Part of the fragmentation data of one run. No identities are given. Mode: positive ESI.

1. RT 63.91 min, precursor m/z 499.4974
331.254 | 4; 391.445 | 20; 395.208 | 6; 409.141 | 7; 427.514 | 15; 442.328 | 9; 457.277 | 10; 481.538 | 100; 482.244 | 8

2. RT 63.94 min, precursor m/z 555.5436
196.960 | 15; 216.089 | 12; 231.159 | 21; 327.371 | 16; 367.256 | 67; 380.385 | 23; 385.395 | 21; 400.316 | 24; 413.222 | 20; 424.287 | 22; 433.402 | 12; 443.153 | 12; 469.146 | 20; 471.438 | 14; 481.653 | 19; 483.332 | 21; 495.344 | 47; 499.347 | 34; 519.538 | 12; 532.990 | 22; 537.489 | 100; 538.478 | 31

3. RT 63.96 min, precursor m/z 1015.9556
389.301 | 13; 401.657 | 12; 403.228 | 12; 428.233 | 38; 429.329 | 26; 580.524 | 11; 609.683 | 12; 629.565 | 28; 630.593 | 100; 631.620 | 53; 635.591 | 19; 636.683 | 12; 639.579 | 11; 707.506 | 50; 708.567 | 63; 734.536 | 16; 874.821 | 14; 880.875 | 23; 962.851 | 16; 996.911 | 13; 997.870 | 91; 998.750 | 13

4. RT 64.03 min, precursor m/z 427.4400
127.097 | 25; 203.186 | 27; 209.173 | 39; 215.210 | 47; 216.184 | 28; 225.186 | 32; 245.264 | 43; 258.284 | 35; 259.170 | 51; 272.314 | 37; 286.267 | 65; 287.261 | 49; 300.348 | 76; 313.241 | 31; 315.365 | 60; 328.406 | 27; 329.331 | 100; 342.362 | 39; 343.405 | 41; 385.350 | 25; 407.471 | 46; 409.382 | 35

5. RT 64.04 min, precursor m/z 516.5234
239.020 | 39; 275.347 | 84; 329.406 | 13; 330.260 | 100

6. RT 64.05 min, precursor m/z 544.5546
163.118 | 34; 220.110 | 34; 226.974 | 36; 348.379 | 35; 387.441 | 29; 414.215 | 44; 428.412 | 33; 432.365 | 100; 464.554 | 40; 473.360 | 22; 487.508 | 59; 495.551 | 37; 502.401 | 43; 525.785 | 43

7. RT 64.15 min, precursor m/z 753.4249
339.974 | 19; 361.381 | 34; 378.745 | 5; 379.362 | 100; 735.633 | 7; 736.387 | 32

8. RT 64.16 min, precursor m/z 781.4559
289.282 | 28; 296.971 | 25; 363.355 | 54; 389.368 | 42; 443.293 | 30; 601.632 | 81; 603.961 | 29; 618.720 | 22; 619.989 | 33; 636.560 | 11; 657.522 | 16; 667.507 | 60; 683.567 | 31; 710.688 | 40; 723.897 | 42; 737.393 | 20; 738.774 | 100; 763.903 | 31

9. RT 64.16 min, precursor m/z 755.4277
340.120 | 12; 341.076 | 8; 342.045 | 22; 362.406 | 12; 363.414 | 23; 379.371 | 100; 380.435 | 50; 381.447 | 67; 737.324 | 20; 738.398 | 97

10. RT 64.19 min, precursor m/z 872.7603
184.017 | 8; 290.024 | 3; 504.579 | 4; 547.629 | 4; 568.693 | 4; 570.631 | 3; 597.776 | 4; 598.570 | 34; 600.198 | 6; 621.794 | 7; 687.608 | 6; 785.595 | 4; 793.476 | 4; 802.543 | 6; 812.619 | 3; 814.767 | 14; 836.736 | 13; 854.815 | 4; 855.652 | 7; 859.257 | 6; 868.245 | 4; 872.749 | 100

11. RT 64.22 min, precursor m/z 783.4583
184.007 | 59; 393.836 | 5; 488.517 | 10; 510.453 | 5; 565.298 | 7; 570.621 | 8; 599.590 | 10; 600.632 | 19; 602.738 | 9; 603.732 | 32; 605.594 | 14; 621.531 | 18; 663.523 | 10; 673.820 | 7; 685.753 | 8; 713.258 | 14; 720.561 | 6; 723.671 | 15; 724.560 | 100; 740.733 | 19; 764.810 | 6; 766.082 | 11

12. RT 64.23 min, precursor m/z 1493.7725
597.553 | 22; 623.514 | 21; 853.461 | 5; 871.457 | 93; 872.324 | 4; 879.512 | 5; 895.540 | 5; 896.778 | 5; 897.487 | 100

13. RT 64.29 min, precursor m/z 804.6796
184.001 | 100; 422.514 | 4; 464.295 | 4; 520.272 | 7; 538.485 | 8; 651.615 | 33; 663.774 | 12; 706.720 | 10; 745.557 | 12; 777.490 | 8; 787.533 | 7; 788.535 | 4

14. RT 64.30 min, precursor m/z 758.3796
130.102 | 18; 184.072 | 100; 206.204 | 17; 263.771 | 15; 334.018 | 16; 465.799 | 17; 592.646 | 15; 600.620 | 15; 670.642 | 18; 758.377 | 86

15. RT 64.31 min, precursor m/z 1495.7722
597.660 | 22; 598.586 | 17; 599.444 | 4; 623.709 | 15; 624.609 | 16; 853.673 | 4; 854.555 | 5; 871.437 | 75; 872.469 | 69; 873.496 | 25; 879.402 | 5; 880.602 | 5; 897.471 | 66; 898.534 | 100; 899.642 | 20

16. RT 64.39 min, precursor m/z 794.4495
264.217 | 40; 613.719 | 5; 614.678 | 100; 616.769 | 12; 632.726 | 60; 671.865 | 7

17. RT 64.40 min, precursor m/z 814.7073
120.966 | 12; 164.008 | 20; 184.073 | 100; 185.076 | 4; 207.997 | 14; 607.554 | 5; 651.533 | 10; 673.514 | 43

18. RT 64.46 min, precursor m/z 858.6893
184.001 | 100; 207.961 | 11; 479.986 | 6; 651.578 | 15; 673.563 | 60; 760.622 | 11; 771.541 | 24; 815.675 | 6

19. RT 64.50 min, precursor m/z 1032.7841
623.519 | 15; 624.531 | 29; 625.564 | 11; 651.588 | 35; 652.562 | 100; 653.582 | 45; 1032.792 | 7

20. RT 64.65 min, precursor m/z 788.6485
184.022 | 77; 392.306 | 25; 393.350 | 33; 394.393 | 24; 395.437 | 8; 396.425 | 6; 397.408 | 6; 420.318 | 6; 422.403 | 9; 504.934 | 4; 647.665 | 100; 770.709 | 37; 771.589 | 5

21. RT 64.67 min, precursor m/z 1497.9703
599.500 | 28; 600.644 | 24; 625.630 | 24; 849.512 | 20; 871.522 | 30; 872.459 | 59; 873.537 | 84; 874.527 | 100; 875.591 | 58; 876.576 | 26; 895.490 | 40; 896.547 | 39; 897.483 | 91; 898.520 | 93; 899.523 | 69; 900.533 | 44; 901.565 | 36; 921.580 | 26; 922.554 | 25; 923.558 | 25; 924.479 | 44; 1480.142 | 21

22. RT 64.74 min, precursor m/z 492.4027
195.145 | 5; 265.270 | 5; 283.294 | 4; 290.711 | 6; 303.771 | 5; 312.347 | 7; 338.309 | 6; 366.398 | 6; 379.454 | 8; 387.424 | 11; 401.320 | 13; 408.302 | 5; 420.672 | 15; 432.521 | 4; 435.482 | 20; 438.296 | 23; 439.463 | 23; 447.433 | 100; 474.560 | 55; 475.513 | 22

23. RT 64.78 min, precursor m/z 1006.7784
380.327 | 6; 402.217 | 7; 403.325 | 4; 428.301 | 5; 445.440 | 7; 599.551 | 19; 627.585 | 100; 823.690 | 5; 987.854 | 7; 988.860 | 5

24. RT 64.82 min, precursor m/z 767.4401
264.192 | 16; 265.297 | 9; 298.162 | 9; 334.816 | 10; 479.750 | 14; 485.376 | 30; 539.521 | 9; 583.939 | 12; 584.695 | 12; 586.763 | 13; 587.684 | 56; 605.695 | 33; 621.056 | 10; 626.586 | 100; 627.721 | 13; 647.798 | 28; 669.586 | 94; 708.511 | 9; 722.767 | 12; 728.974 | 20; 749.547 | 68; 750.626 | 33

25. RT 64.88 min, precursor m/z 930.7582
295.103 | 27; 347.090 | 20; 385.428 | 27; 474.013 | 19; 533.542 | 23; 555.222 | 24; 589.469 | 17; 617.566 | 20; 651.490 | 29; 662.224 | 19; 726.611 | 22; 798.543 | 39; 835.455 | 18; 842.681 | 40; 856.424 | 28; 870.518 | 28; 871.795 | 100; 883.920 | 24; 885.919 | 16; 912.079 | 23; 912.950 | 17; 913.951 | 25

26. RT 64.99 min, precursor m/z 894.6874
146.982 | 100; 184.073 | 7; 467.252 | 5; 689.643 | 45; 711.624 | 75; 835.617 | 20; 894.689 | 8

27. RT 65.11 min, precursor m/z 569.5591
117.021 | 10; 226.091 | 16; 271.270 | 27; 283.319 | 50; 313.010 | 41; 316.664 | 47; 352.238 | 86; 429.447 | 40; 462.389 | 22; 463.347 | 19; 472.551 | 72; 487.551 | 16; 499.585 | 42; 542.517 | 83; 551.488 | 100; 552.141 | 17

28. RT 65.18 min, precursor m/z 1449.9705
573.673 | 22; 574.505 | 38; 576.532 | 18; 577.552 | 30; 601.604 | 35; 798.226 | 37; 824.751 | 21; 826.464 | 27; 845.837 | 18; 847.720 | 42; 848.618 | 33; 849.572 | 54; 850.598 | 62; 851.556 | 41; 871.659 | 22; 872.484 | 24; 873.583 | 42; 874.523 | 100; 875.590 | 71; 876.544 | 64; 877.643 | 79; 1432.520 | 40

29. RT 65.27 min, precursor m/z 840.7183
371.734 | 17; 420.365 | 15; 455.470 | 12; 577.525 | 14; 581.640 | 42; 633.759 | 46; 655.671 | 88; 657.688 | 33; 660.784 | 21; 678.808 | 75; 690.727 | 12; 699.664 | 42; 742.678 | 41; 753.660 | 43; 777.872 | 76; 781.749 | 51; 782.537 | 36; 795.316 | 15; 796.783 | 16; 798.701 | 28; 822.822 | 100; 823.881 | 19

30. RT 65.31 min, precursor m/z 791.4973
264.223 | 35; 600.622 | 11; 612.683 | 100; 614.638 | 16; 629.745 | 6; 630.642 | 36; 631.538 | 5; 651.635 | 23; 666.659 | 4; 760.161 | 5; 774.574 | 8

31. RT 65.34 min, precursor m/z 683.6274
269.229 | 7; 283.273 | 4; 341.090 | 9; 355.067 | 11; 424.177 | 7; 429.055 | 100; 438.455 | 4; 494.718 | 5; 665.748 | 29; 666.594 | 41; 667.548 | 6

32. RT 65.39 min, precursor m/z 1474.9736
575.641 | 10; 599.677 | 15; 600.658 | 15; 601.579 | 25; 602.716 | 17; 603.579 | 18; 625.551 | 16; 848.558 | 10; 849.596 | 16; 850.576 | 17; 851.530 | 27; 873.499 | 66; 874.508 | 87; 875.541 | 90; 876.550 | 100; 877.565 | 51; 878.584 | 13; 898.605 | 16; 899.605 | 38; 900.461 | 21; 901.420 | 12; 1458.239 | 20

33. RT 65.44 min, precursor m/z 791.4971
153.198 | 10; 185.060 | 5; 186.017 | 8; 249.129 | 5; 255.239 | 5; 279.296 | 5; 291.217 | 7; 321.851 | 13; 357.094 | 8; 371.081 | 9; 435.461 | 100; 526.379 | 5; 606.708 | 20; 649.544 | 6; 650.675 | 51; 693.543 | 9; 709.487 | 19; 710.123 | 5; 719.548 | 6; 748.505 | 11; 771.882 | 6; 774.115 | 25

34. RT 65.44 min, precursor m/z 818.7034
184.073 | 100

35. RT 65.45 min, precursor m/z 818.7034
184.174 | 19; 395.238 | 100; 450.469 | 60; 566.418 | 16; 606.349 | 26; 633.408 | 18; 636.531 | 20; 745.690 | 22; 748.378 | 19

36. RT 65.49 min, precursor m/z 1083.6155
971.606 | 15; 1027.681 | 100

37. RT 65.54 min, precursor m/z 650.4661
348.166 | 5; 349.262 | 5; 386.207 | 7; 387.230 | 10; 441.332 | 13; 442.310 | 61; 443.304 | 100; 444.306 | 67; 592.434 | 5; 593.453 | 24; 594.427 | 48

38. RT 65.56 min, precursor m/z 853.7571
95.085 | 9; 120.966 | 63; 164.008 | 100; 165.012 | 7; 184.073 | 14; 278.284 | 10; 280.299 | 13; 292.299 | 70; 293.302 | 46; 310.311 | 6; 320.331 | 10; 321.332 | 8; 413.133 | 19; 601.293 | 8; 645.441 | 15; 647.255 | 8; 673.666 | 19; 675.677 | 6; 690.645 | 75; 712.627 | 73; 757.376 | 6; 810.603 | 13

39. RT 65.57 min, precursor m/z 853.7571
645.599 | 21; 646.539 | 8; 647.360 | 10; 672.774 | 26; 673.674 | 100; 674.409 | 6; 675.750 | 16; 690.675 | 8; 691.699 | 62; 712.703 | 22; 790.893 | 8; 797.403 | 10; 809.702 | 6; 810.644 | 66; 815.362 | 5; 825.903 | 7; 835.881 | 28

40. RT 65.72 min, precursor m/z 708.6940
495.264 | 58; 551.327 | 100; 607.389 | 69; 663.452 | 16

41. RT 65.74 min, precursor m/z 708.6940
242.208 | 4; 313.060 | 5; 398.955 | 4; 423.485 | 7; 453.064 | 5; 544.504 | 4; 611.864 | 5; 662.315 | 5; 663.453 | 13; 664.518 | 100; 690.819 | 8; 691.661 | 7

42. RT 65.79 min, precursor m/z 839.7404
92.986 | 6; 95.997 | 5; 175.165 | 8; 184.073 | 100; 185.077 | 9; 186.189 | 6; 205.175 | 7; 228.050 | 7; 240.121 | 10; 282.817 | 6; 300.089 | 8; 489.582 | 8; 490.907 | 6; 505.701 | 6; 661.852 | 6; 730.316 | 7; 762.501 | 9; 774.537 | 20; 839.746 | 17

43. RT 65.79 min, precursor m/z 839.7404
376.419 | 9; 387.435 | 11; 441.398 | 9; 530.304 | 15; 549.434 | 11; 601.617 | 15; 627.886 | 11; 655.284 | 14; 659.873 | 59; 677.779 | 56; 696.966 | 13; 707.558 | 11; 742.740 | 19; 764.022 | 9; 778.823 | 9; 780.454 | 21; 790.557 | 21; 796.614 | 9; 803.708 | 9; 815.066 | 9; 821.962 | 100; 822.620 | 15

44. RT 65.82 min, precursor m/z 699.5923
357.294 | 53; 375.304 | 13; 429.339 | 100; 681.614 | 58

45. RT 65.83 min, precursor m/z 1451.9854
572.498 | 18; 576.563 | 31; 577.735 | 10; 601.549 | 22; 602.562 | 27; 603.650 | 33; 825.426 | 10; 848.916 | 20; 849.628 | 70; 850.588 | 65; 851.600 | 54; 852.532 | 25; 853.534 | 14; 858.603 | 18; 873.449 | 9; 874.552 | 10; 875.514 | 86; 876.511 | 100; 877.456 | 55; 902.342 | 12; 1283.703 | 11; 1434.053 | 40

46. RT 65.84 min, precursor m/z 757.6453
281.072 | 5; 390.370 | 9; 391.361 | 10; 393.416 | 4; 487.479 | 5; 503.255 | 5; 573.520 | 4; 574.659 | 7; 697.511 | 36; 698.566 | 73; 699.681 | 100; 712.545 | 6; 738.691 | 6; 739.682 | 48; 740.699 | 22

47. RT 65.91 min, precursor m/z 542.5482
244.302 | 7; 314.080 | 6; 320.370 | 6; 351.418 | 10; 355.098 | 8; 370.438 | 5; 380.351 | 9; 410.714 | 5; 412.460 | 5; 424.480 | 5; 454.443 | 8; 469.483 | 5; 478.519 | 9; 481.550 | 4; 482.396 | 7; 497.382 | 4; 500.261 | 10; 507.530 | 17; 524.539 | 24; 525.475 | 52; 533.099 | 5; 542.556 | 100

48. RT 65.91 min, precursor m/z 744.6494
101.952 | 8; 104.853 | 8; 105.000 | 52; 116.905 | 10; 155.140 | 8; 176.958 | 8; 184.073 | 37; 239.052 | 9; 255.058 | 9; 271.051 | 8; 305.318 | 7; 332.372 | 7; 333.068 | 8; 552.492 | 10; 603.533 | 100; 670.618 | 10; 729.803 | 8; 730.934 | 8; 744.646 | 13

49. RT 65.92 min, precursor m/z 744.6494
235.097 | 5; 349.171 | 6; 461.655 | 28; 473.431 | 19; 474.693 | 19; 476.300 | 18; 506.147 | 7; 601.608 | 9; 604.397 | 6; 647.802 | 9; 668.387 | 25; 681.855 | 5; 688.109 | 16; 699.836 | 4; 700.661 | 9; 702.866 | 4; 717.778 | 7; 726.833 | 100; 727.799 | 56; 729.208 | 6; 729.844 | 11; 733.161 | 12

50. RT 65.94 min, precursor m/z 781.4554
340.064 | 19; 389.414 | 44; 407.494 | 100; 683.918 | 4; 763.790 | 12; 764.553 | 39

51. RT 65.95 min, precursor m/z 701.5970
269.209 | 5; 357.251 | 19; 358.289 | 24; 359.371 | 38; 375.380 | 6; 376.286 | 12; 377.296 | 15; 429.369 | 27; 430.319 | 67; 431.293 | 100; 432.081 | 4; 507.597 | 6; 683.099 | 10; 683.725 | 83

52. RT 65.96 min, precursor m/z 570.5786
182.203 | 15; 185.088 | 12; 186.194 | 15; 198.993 | 34; 269.322 | 14; 277.107 | 14; 285.195 | 48; 367.374 | 12; 387.254 | 16; 410.370 | 49; 419.200 | 10; 424.353 | 47; 461.496 | 62; 473.850 | 21; 508.189 | 9; 511.457 | 14; 512.484 | 14; 515.756 | 29; 533.769 | 100; 553.723 | 33; 554.544 | 61; 570.584 | 86

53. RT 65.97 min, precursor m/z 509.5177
434.535 | 6; 435.456 | 19; 437.466 | 6; 454.457 | 24; 455.485 | 100

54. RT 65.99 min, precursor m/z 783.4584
210.216 | 6; 307.297 | 7; 340.028 | 18; 341.073 | 9; 342.046 | 17; 390.424 | 31; 391.467 | 32; 407.410 | 100; 408.444 | 77; 724.651 | 7; 765.819 | 23; 766.436 | 100

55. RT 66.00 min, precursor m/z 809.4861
459.159 | 12; 553.550 | 6; 585.350 | 6; 617.632 | 4; 629.615 | 100; 647.889 | 18; 678.641 | 7; 719.731 | 8; 725.689 | 10; 750.646 | 9; 791.756 | 14

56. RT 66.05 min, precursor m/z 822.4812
303.205 | 23; 438.330 | 59; 497.489 | 39; 543.553 | 70; 616.933 | 16; 642.851 | 36; 644.446 | 28; 651.582 | 20; 710.524 | 72; 779.644 | 12; 786.441 | 74; 793.176 | 100; 794.768 | 77

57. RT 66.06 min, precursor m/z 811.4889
183.967 | 54; 269.162 | 6; 373.350 | 4; 497.499 | 4; 507.298 | 6; 537.779 | 5; 547.663 | 6; 619.949 | 5; 631.685 | 100; 633.905 | 6; 648.659 | 10; 649.603 | 58; 662.815 | 5; 713.567 | 28; 725.701 | 5; 751.441 | 12; 752.562 | 13; 753.635 | 22; 768.759 | 20; 793.799 | 18; 794.975 | 6

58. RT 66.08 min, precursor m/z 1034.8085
341.391 | 8; 413.764 | 4; 430.299 | 4; 431.215 | 7; 627.671 | 100; 628.707 | 6; 974.142 | 5; 1016.893 | 5

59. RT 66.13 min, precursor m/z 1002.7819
324.324 | 28; 450.016 | 33; 465.919 | 16; 523.581 | 28; 619.389 | 26; 671.543 | 57; 690.630 | 13; 745.700 | 34; 774.786 | 50; 844.057 | 40; 844.886 | 40; 860.828 | 24; 927.727 | 18; 930.537 | 34; 947.879 | 59; 958.549 | 41; 966.262 | 36; 983.911 | 100; 985.208 | 46; 985.826 | 87; 986.902 | 33; 994.642 | 41

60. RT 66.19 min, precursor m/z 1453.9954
574.540 | 23; 575.589 | 17; 576.545 | 22; 578.719 | 24; 589.217 | 19; 602.536 | 30; 784.551 | 16; 785.204 | 21; 825.617 | 23; 831.313 | 17; 850.509 | 59; 851.504 | 64; 852.417 | 19; 876.472 | 100; 877.599 | 31; 878.677 | 36; 879.527 | 23; 1048.371 | 16; 1354.648 | 20; 1394.796 | 33; 1418.009 | 19; 1435.293 | 30

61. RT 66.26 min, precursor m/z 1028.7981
649.723 | 16; 651.414 | 22; 657.128 | 25; 663.409 | 21; 715.730 | 28; 743.528 | 34; 758.446 | 23; 764.536 | 21; 777.571 | 22; 838.084 | 15; 938.950 | 19; 954.895 | 44; 968.202 | 15; 969.506 | 20; 971.537 | 24; 972.642 | 21; 982.927 | 17; 998.843 | 100; 999.719 | 17; 1009.883 | 32; 1011.203 | 15; 1011.824 | 30

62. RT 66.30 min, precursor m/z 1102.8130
466.445 | 10; 470.432 | 13; 480.384 | 9; 495.497 | 12; 498.168 | 15; 513.433 | 9; 520.091 | 10; 568.333 | 12; 719.525 | 11; 746.837 | 14; 792.706 | 89; 807.717 | 14; 818.682 | 12; 919.996 | 14; 1004.719 | 13; 1042.805 | 22; 1043.952 | 36; 1045.084 | 19; 1046.895 | 100; 1066.935 | 18; 1075.041 | 10; 1084.902 | 55

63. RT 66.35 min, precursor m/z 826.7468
329.276 | 45; 371.449 | 14; 424.451 | 8; 445.334 | 9; 480.686 | 17; 504.510 | 15; 507.705 | 64; 523.813 | 15; 619.547 | 9; 634.879 | 14; 644.675 | 13; 646.731 | 19; 663.790 | 25; 682.381 | 11; 700.809 | 16; 754.817 | 8; 763.881 | 100; 772.941 | 8; 781.749 | 12; 784.677 | 9; 791.879 | 11; 808.910 | 89

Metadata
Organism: Mus musculus
MS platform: LTQ Orbitrap Velos
Material: brain cortex
Method: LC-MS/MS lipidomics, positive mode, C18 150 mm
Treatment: West Nile virus E218A mutant
Time: 6 days
Extract: MPLEx chloroform/methanol, lipid phase
Strain: C57BL/6J
Dataset: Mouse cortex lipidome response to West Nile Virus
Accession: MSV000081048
